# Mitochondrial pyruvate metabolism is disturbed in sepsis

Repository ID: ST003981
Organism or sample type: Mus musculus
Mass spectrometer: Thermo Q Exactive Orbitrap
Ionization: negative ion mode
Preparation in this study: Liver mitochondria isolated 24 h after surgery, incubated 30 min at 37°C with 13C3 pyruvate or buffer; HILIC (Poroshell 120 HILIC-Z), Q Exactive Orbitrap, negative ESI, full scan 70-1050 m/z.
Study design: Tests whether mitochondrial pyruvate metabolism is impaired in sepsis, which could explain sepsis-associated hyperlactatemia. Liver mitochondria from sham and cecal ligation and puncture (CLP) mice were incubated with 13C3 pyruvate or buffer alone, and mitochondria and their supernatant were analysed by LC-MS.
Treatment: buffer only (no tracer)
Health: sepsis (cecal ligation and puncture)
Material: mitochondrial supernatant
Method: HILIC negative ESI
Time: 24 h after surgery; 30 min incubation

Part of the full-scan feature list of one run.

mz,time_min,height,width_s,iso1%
320.305,29.64,1.2e6,17,-
295.226,29.64,6.5e5,18,-
466.364,29.64,3.8e5,15,-
295.201,29.65,2.0e6,20,-
430.328,29.65,1.1e6,30,-
419.318,29.65,3.2e5,29,-
471.380,29.65,3.1e5,13,-
500.370,29.65,3.1e5,22,-
352.247,29.66,1.8e6,14,-
421.306,29.66,9.9e5,69,30
490.364,29.66,3.2e5,30,-
324.253,29.67,1.1e6,22,23
421.378,29.67,5.3e5,24,-
573.331,29.67,1.6e6,11,31
489.333,29.67,4.2e5,59,-
325.248,29.68,3.3e5,34,-
479.348,29.68,3.1e5,12,-
272.222,29.69,2.9e6,13,17
362.253,29.69,2.1e6,17,22
168.176,29.69,8.1e5,13,-
353.250,29.69,4.1e5,16,-
617.357,29.70,8.2e5,11,31
340.247,29.71,1.7e6,14,22
439.317,29.71,1.1e6,39,-
213.074,29.71,4.4e5,6,-
415.353,29.71,4.0e5,16,-
212.080,29.71,3.7e5,5,-
262.180,29.72,7.7e5,19,-
205.159,29.73,2.1e6,14,-
379.295,29.74,9.7e5,16,26
165.041,29.74,9.4e5,12,-
269.186,29.75,6.1e5,14,-
578.490,29.77,7.4e5,120,-
428.312,29.77,3.1e5,14,-
435.358,29.78,1.0e6,17,28
360.227,29.78,8.2e5,14,24
661.383,29.78,4.9e5,12,-
213.074,29.78,4.5e5,3,-
498.354,29.78,4.1e5,16,-
443.311,29.78,3.4e5,63,-
